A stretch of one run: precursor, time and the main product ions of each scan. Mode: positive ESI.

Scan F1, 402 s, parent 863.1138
>25% at m/z 101.093, 115.072, 117.088, 175.129, 206.140, 215.146, 244.163, 273.185, 302.205, 563.383, 621.425, 679.460, 737.503, 859.085.

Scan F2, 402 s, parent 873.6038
>25% at m/z 873.602.
5-25% at m/z 871.620.
<5% at m/z 99.075, 186.128, 215.142, 219.010, 233.179, 344.915, 455.815, 679.457, 732.590, 839.567, 869.660, 871.120.

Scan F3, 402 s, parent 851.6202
>25% at m/z 115.068, 117.086, 137.105, 157.125, 166.125, 175.128, 204.155, 233.173, 262.193.
5-25% at m/z 101.092, 173.111, 215.163, 355.068, 483.358.

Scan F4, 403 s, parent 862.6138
>25% at m/z 101.092, 117.087, 157.099, 175.131, 186.121, 215.143, 233.172, 244.164, 273.186, 302.210, 360.253, 858.568, 859.073, 859.590.

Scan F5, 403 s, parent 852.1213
>25% at m/z 87.040, 108.084, 115.072, 117.088, 137.104, 157.118, 166.127, 175.131, 195.148, 233.173, 262.185, 291.216.
5-25% at m/z 204.149, 465.342.

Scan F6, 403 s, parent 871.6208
>25% at m/z 157.120, 165.123, 175.129, 186.125, 448.284, 549.856, 611.393, 612.420, 621.417, 679.464, 793.542, 853.598, 866.772, 869.667.

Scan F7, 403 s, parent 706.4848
>25% at m/z 365.135, 366.141, 706.480.
5-25% at m/z 525.351, 699.959, 704.504.
<5% at m/z 180.179, 283.287, 395.357, 444.773, 579.357, 604.514.

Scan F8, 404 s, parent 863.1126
>25% at m/z 117.088, 157.119, 175.133, 186.120, 215.145, 233.170, 244.162, 273.188, 302.209, 331.231, 563.382, 737.503, 859.073, 859.582.

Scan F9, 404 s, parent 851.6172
>25% at m/z 101.090, 108.081, 115.072, 117.086, 137.104, 157.115, 166.124, 175.130, 195.145, 204.156, 233.171, 262.194, 291.214.
5-25% at m/z 87.038.

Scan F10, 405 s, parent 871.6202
>25% at m/z 87.038, 117.089, 186.124, 244.165, 273.183, 331.237, 563.368, 679.453, 737.495, 738.506, 744.454, 868.665, 870.112, 871.625.

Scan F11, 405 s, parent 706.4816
>25% at m/z 365.136, 706.483.
5-25% at m/z 117.088, 195.169, 233.162, 244.162, 366.139, 367.124.
<5% at m/z 150.066, 194.132, 363.917, 409.297, 413.386, 695.646.

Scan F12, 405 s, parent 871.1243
>25% at m/z 157.115, 186.124, 229.147, 233.178, 271.208, 331.230, 389.270, 505.346, 506.248, 621.423, 738.485, 795.544, 835.908, 871.123.

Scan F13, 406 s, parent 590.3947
>25% at m/z 590.403.
5-25% at m/z 95.079, 115.075, 116.075, 117.948, 146.109, 156.832, 165.070, 175.091, 187.004, 282.284, 310.312, 389.251, 588.397.

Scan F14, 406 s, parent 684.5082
>25% at m/z 117.087, 175.132, 366.138, 367.141.
5-25% at m/z 99.077, 108.081, 115.071, 137.102, 166.122, 176.136, 233.175, 291.220, 365.129, 425.312.

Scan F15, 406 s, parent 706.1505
>25% at m/z 365.134, 366.137, 706.151.
5-25% at m/z 146.087, 171.100, 175.130, 227.202, 261.706, 302.206, 337.104, 437.280, 466.296, 505.345, 682.349.

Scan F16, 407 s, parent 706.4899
>25% at m/z 365.135, 366.140, 706.486.
5-25% at m/z 99.101, 108.082, 267.172, 367.142, 467.301, 525.357, 563.374, 678.101, 703.590.
<5% at m/z 327.174, 427.370.

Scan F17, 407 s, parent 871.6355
>25% at m/z 215.140, 273.189, 361.251, 505.339, 506.339, 543.888, 559.511, 563.373, 680.455, 822.608, 837.853, 868.628, 869.637, 871.630.

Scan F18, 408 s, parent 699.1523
>25% at m/z 157.111, 175.132, 215.142, 248.164, 273.192, 306.209, 389.262, 409.772, 438.286, 447.306, 466.811, 467.313, 496.332, 696.512.

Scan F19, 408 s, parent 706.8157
>25% at m/z 365.138, 366.138, 706.822.
5-25% at m/z 166.125, 213.119, 233.176, 305.870, 331.241, 337.106, 364.253, 367.142, 679.459, 704.834, 705.182.

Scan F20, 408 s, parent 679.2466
>25% at m/z 337.106, 365.135, 366.139.
5-25% at m/z 338.109.

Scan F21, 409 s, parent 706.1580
>25% at m/z 365.134, 706.150.
5-25% at m/z 99.075, 117.086, 175.089, 211.081, 227.196, 342.223, 366.139, 367.138, 378.722, 663.692, 677.029, 703.417.

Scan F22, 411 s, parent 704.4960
>25% at m/z 365.137.
5-25% at m/z 101.095, 174.067, 194.768, 232.115, 253.204, 267.845, 283.263, 319.176, 366.140, 417.236, 426.285, 659.276, 702.523.

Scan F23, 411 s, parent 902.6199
>25% at m/z 902.628.
5-25% at m/z 117.091, 337.112, 447.289, 525.852, 531.372, 585.463, 678.354, 737.490, 892.124, 899.594, 900.256, 900.640, 900.699.

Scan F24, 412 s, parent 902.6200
>25% at m/z 902.620.
5-25% at m/z 157.105, 175.130, 331.227, 892.637, 900.157, 900.654.
<5% at m/z 116.081, 117.087, 144.109, 185.118, 538.500, 899.743, 901.000.

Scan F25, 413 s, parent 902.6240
>25% at m/z 902.625.
5-25% at m/z 206.138, 900.151, 900.644.
<5% at m/z 173.116, 292.880, 434.089, 521.065, 578.495, 621.411, 737.495, 795.543, 899.644, 900.763.

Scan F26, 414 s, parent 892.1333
>25% at m/z 99.075, 115.072, 175.131, 186.122, 215.145, 244.164, 273.188, 291.213, 302.206, 322.226, 418.290, 447.290, 621.420, 795.543.

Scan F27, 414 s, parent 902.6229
>25% at m/z 902.625.
5-25% at m/z 900.644.
<5% at m/z 157.120, 230.142, 287.189, 314.200, 447.287, 540.070, 679.469, 795.542, 796.570, 817.615, 840.379, 900.145.

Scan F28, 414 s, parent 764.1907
>25% at m/z 283.265, 764.193.
5-25% at m/z 193.771, 213.117, 251.806, 262.189, 349.690, 409.259, 438.784, 447.294, 524.338, 756.000, 760.366, 761.225.

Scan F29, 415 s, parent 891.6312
>25% at m/z 101.093, 175.131, 186.123, 215.146, 244.164, 273.188, 302.209, 331.227, 621.415, 679.469, 737.505, 888.108.
5-25% at m/z 117.086, 331.731.

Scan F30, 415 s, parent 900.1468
>25% at m/z 175.128, 233.176, 447.297, 621.403, 679.460, 900.142.
5-25% at m/z 100.080, 326.866, 332.225, 340.740, 490.412, 823.105, 895.587, 897.721.

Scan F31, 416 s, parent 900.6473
>25% at m/z 186.123, 447.288, 563.389, 900.648.
5-25% at m/z 157.100, 157.119, 175.122, 215.143, 233.173, 291.250, 502.874, 505.344, 738.504, 892.094.

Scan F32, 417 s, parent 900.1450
>25% at m/z 157.116, 195.145, 215.140, 244.163, 273.180, 279.243, 285.072, 297.168, 322.188, 621.417, 639.048, 853.582, 897.096, 900.138.

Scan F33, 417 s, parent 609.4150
>25% at m/z 175.131, 607.577, 609.408.
5-25% at m/z 83.078, 155.072, 203.096, 213.115, 232.114, 261.131, 283.264, 290.156, 323.303, 389.257, 539.271.

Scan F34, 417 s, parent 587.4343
>25% at m/z 99.076, 108.083, 115.072, 117.088, 137.104, 166.128, 175.132, 195.151, 233.176, 558.011.
5-25% at m/z 87.038, 101.096, 176.137, 291.217.

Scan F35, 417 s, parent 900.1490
>25% at m/z 117.083, 139.064, 186.116, 234.189, 235.160, 273.186, 349.262, 447.290, 620.696, 621.420, 679.471, 737.502, 795.546, 900.139.

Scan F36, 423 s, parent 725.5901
>25% at m/z 663.452, 725.591.
5-25% at m/z 137.103, 176.794, 233.172, 365.129, 495.267, 551.329, 552.330, 607.392, 608.402, 664.478, 685.435, 715.512.

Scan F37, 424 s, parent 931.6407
>25% at m/z 929.658, 931.642.
5-25% at m/z 121.099, 239.101, 244.169, 309.708, 389.246, 447.001, 509.033, 536.134, 623.024, 629.059, 928.664, 929.175.

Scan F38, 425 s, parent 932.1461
>25% at m/z 930.635, 932.148.
5-25% at m/z 87.034, 119.955, 206.154, 215.142, 244.166, 302.209, 307.086, 450.906, 563.383, 795.547, 836.898, 929.177.

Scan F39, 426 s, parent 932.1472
>25% at m/z 932.145.
5-25% at m/z 273.191, 349.180, 929.160, 929.651, 930.165, 930.621.
<5% at m/z 233.183, 551.513, 555.263, 680.486, 737.509, 927.452, 929.692.

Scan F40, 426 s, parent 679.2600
>25% at m/z 337.105, 365.134, 366.139.
5-25% at m/z 338.107.

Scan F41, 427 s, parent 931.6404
>25% at m/z 931.640.
5-25% at m/z 929.177, 929.670.
<5% at m/z 87.040, 204.090, 215.146, 395.364, 521.460, 563.374, 679.437, 853.594, 910.053, 928.647, 929.743.

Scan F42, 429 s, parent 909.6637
>25% at m/z 115.073, 117.087, 137.104, 166.125, 175.130, 233.173, 291.214, 320.240.
5-25% at m/z 87.039, 99.077, 101.093, 159.135, 262.195, 349.264.

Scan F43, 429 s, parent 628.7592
>25% at m/z 155.076, 530.309, 628.756.
5-25% at m/z 175.088, 186.120, 210.088, 244.162, 248.170, 261.137, 414.254, 446.265, 563.382, 625.038, 625.340.

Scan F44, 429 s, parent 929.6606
>25% at m/z 117.091, 157.103, 160.976, 244.171, 302.207, 331.226, 447.291, 505.341, 621.439, 622.427, 795.548, 853.576, 927.679, 929.663.

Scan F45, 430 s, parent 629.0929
>25% at m/z 629.093.
5-25% at m/z 117.086, 173.081, 175.080, 181.095, 193.771, 194.103, 232.115, 236.961, 311.147, 505.331, 563.365, 577.458, 624.997.

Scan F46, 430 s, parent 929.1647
>25% at m/z 157.096, 186.122, 273.205, 408.306, 496.273, 505.300, 621.423, 883.979, 929.170.
5-25% at m/z 177.117, 447.287, 792.079, 795.545, 823.458.

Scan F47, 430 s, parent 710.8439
>25% at m/z 365.136, 366.136.
5-25% at m/z 99.075, 117.087, 137.103, 157.128, 166.126, 195.147, 233.175, 273.174, 302.211, 367.138, 707.579, 708.582.

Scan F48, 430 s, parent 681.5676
>25% at m/z 337.105, 365.136.
5-25% at m/z 338.111, 366.140, 681.561.

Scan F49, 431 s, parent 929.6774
>25% at m/z 99.076, 175.132, 186.118, 215.145, 351.039, 357.059, 389.252, 621.402, 666.922, 679.458, 737.505, 855.282, 911.620, 927.197.

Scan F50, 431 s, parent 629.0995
>25% at m/z 629.094.
5-25% at m/z 81.026, 117.087, 156.050, 166.127, 214.783, 232.116, 247.832, 257.763, 291.159, 409.775, 423.193, 496.325, 627.254.

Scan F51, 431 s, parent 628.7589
>25% at m/z 628.762.
5-25% at m/z 155.074, 157.119, 160.963, 175.088, 213.121, 233.177, 271.827, 290.154, 305.877, 344.908, 351.733, 357.206, 416.315.

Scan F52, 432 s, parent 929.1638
>25% at m/z 81.024, 99.078, 159.139, 389.249, 429.282, 621.432, 679.461, 737.509, 873.936, 921.081, 929.160.
5-25% at m/z 181.035, 194.999, 745.071.

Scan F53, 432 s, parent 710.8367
>25% at m/z 108.083, 233.174, 365.134, 366.139, 707.576.
5-25% at m/z 117.089, 137.104, 259.858, 272.174, 279.194, 389.254, 671.049, 707.500, 708.573.

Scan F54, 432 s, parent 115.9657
>25% at m/z 92.942, 110.956.
5-25% at m/z 74.926, 75.921, 75.942, 114.004.

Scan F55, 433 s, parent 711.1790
>25% at m/z 175.132, 365.137, 366.138, 707.586.
5-25% at m/z 99.079, 108.084, 166.124, 215.148, 233.172, 235.164, 244.164, 426.278, 707.493, 708.587.

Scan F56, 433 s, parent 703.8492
>25% at m/z 117.091, 175.132, 233.177, 365.135.
5-25% at m/z 99.074, 108.081, 118.082, 137.104, 283.267, 302.211, 337.097, 366.146, 549.487, 663.427.

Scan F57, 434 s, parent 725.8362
>25% at m/z 551.329, 663.456, 725.833.
5-25% at m/z 87.036, 115.072, 224.009, 465.338, 495.261, 526.372, 607.395, 608.387, 664.463, 685.441, 723.460.

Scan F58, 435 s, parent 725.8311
>25% at m/z 305.871, 409.263, 551.329, 607.399, 608.391, 663.453, 664.462, 685.415, 724.191, 725.831.
5-25% at m/z 357.709, 387.911, 621.427, 686.426.

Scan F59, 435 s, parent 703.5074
>25% at m/z 175.133, 365.137.
5-25% at m/z 99.076, 108.080, 115.073, 117.089, 137.092, 233.180, 251.125, 291.224, 291.715, 309.281, 365.197, 366.145.

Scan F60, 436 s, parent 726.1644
>25% at m/z 117.089, 607.390, 663.455, 664.456, 685.429, 726.167.
5-25% at m/z 99.077, 115.074, 232.805, 233.167, 447.294, 608.402, 665.466, 705.052.

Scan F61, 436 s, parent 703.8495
>25% at m/z 117.086, 175.134, 365.140, 366.140.
5-25% at m/z 101.089, 108.082, 115.072, 233.172, 267.120, 283.262, 309.276, 349.261, 369.312, 393.164.

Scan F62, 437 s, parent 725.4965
>25% at m/z 117.087, 551.330, 607.394, 663.451, 685.437, 723.859, 725.501.
5-25% at m/z 159.137, 175.131, 351.257, 438.290, 495.264, 608.394, 664.461.

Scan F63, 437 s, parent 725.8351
>25% at m/z 663.457, 664.460, 725.831.
5-25% at m/z 99.077, 117.087, 157.123, 233.178, 247.833, 251.139, 563.379, 607.398, 663.388, 685.447, 718.202.

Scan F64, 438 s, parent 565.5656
>25% at m/z 310.313, 565.571.
5-25% at m/z 257.100, 258.971, 281.293, 282.275, 283.282, 285.056, 299.310, 309.320, 311.318, 327.341, 535.408, 563.388.

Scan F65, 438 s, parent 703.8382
>25% at m/z 365.136, 366.137.
5-25% at m/z 97.062, 108.079, 125.128, 137.105, 157.116, 166.126, 175.131, 195.147, 233.161, 366.322, 537.365, 541.408.

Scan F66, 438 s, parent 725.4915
>25% at m/z 663.451, 664.452, 725.490.
5-25% at m/z 115.071, 175.135, 193.775, 268.183, 438.294, 440.201, 495.274, 551.325, 607.388, 621.419, 687.413.

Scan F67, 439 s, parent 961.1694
>25% at m/z 961.169.
5-25% at m/z 115.110, 203.091, 286.025, 319.673, 380.196, 432.106, 550.983, 608.361, 677.437, 902.183, 958.177, 959.173, 959.665.

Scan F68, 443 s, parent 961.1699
>25% at m/z 961.166.
5-25% at m/z 563.377, 958.195, 958.694, 959.637.
<5% at m/z 319.088, 455.242, 592.560, 656.998, 679.438, 680.461, 693.376, 836.583, 860.246.

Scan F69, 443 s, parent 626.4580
>25% at m/z 623.034.
5-25% at m/z 117.087, 245.938, 246.917, 394.977, 456.989, 541.010, 624.032.
<5% at m/z 243.940, 331.948, 413.979.

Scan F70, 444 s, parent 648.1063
>25% at m/z 337.102, 648.109.
5-25% at m/z 203.087, 338.108.
<5% at m/z 166.124.

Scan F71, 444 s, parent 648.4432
>25% at m/z 337.104, 648.446.
5-25% at m/z 338.112.

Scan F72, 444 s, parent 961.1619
>25% at m/z 961.170.
5-25% at m/z 958.188, 959.657.
<5% at m/z 101.095, 261.134, 379.196, 462.178, 494.307, 504.123, 519.319, 564.386, 734.299, 958.701, 959.528.

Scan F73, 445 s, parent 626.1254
>25% at m/z 623.032.
5-25% at m/z 248.917, 622.028, 624.030.
<5% at m/z 245.935, 247.933, 541.013.

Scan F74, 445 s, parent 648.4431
>25% at m/z 337.105, 648.441.
5-25% at m/z 338.107.

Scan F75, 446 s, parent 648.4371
>25% at m/z 337.106, 648.441.
5-25% at m/z 117.086, 338.106.

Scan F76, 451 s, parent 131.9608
>25% at m/z 121.962.
5-25% at m/z 113.960, 119.010, 120.009, 125.955.
<5% at m/z 111.019.

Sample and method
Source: Homo sapiens
MS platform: maXis
Study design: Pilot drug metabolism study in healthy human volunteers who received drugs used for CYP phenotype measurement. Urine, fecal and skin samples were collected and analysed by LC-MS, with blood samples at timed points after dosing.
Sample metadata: material: skin; clinical group: healthy
Study: DrugMetabolism
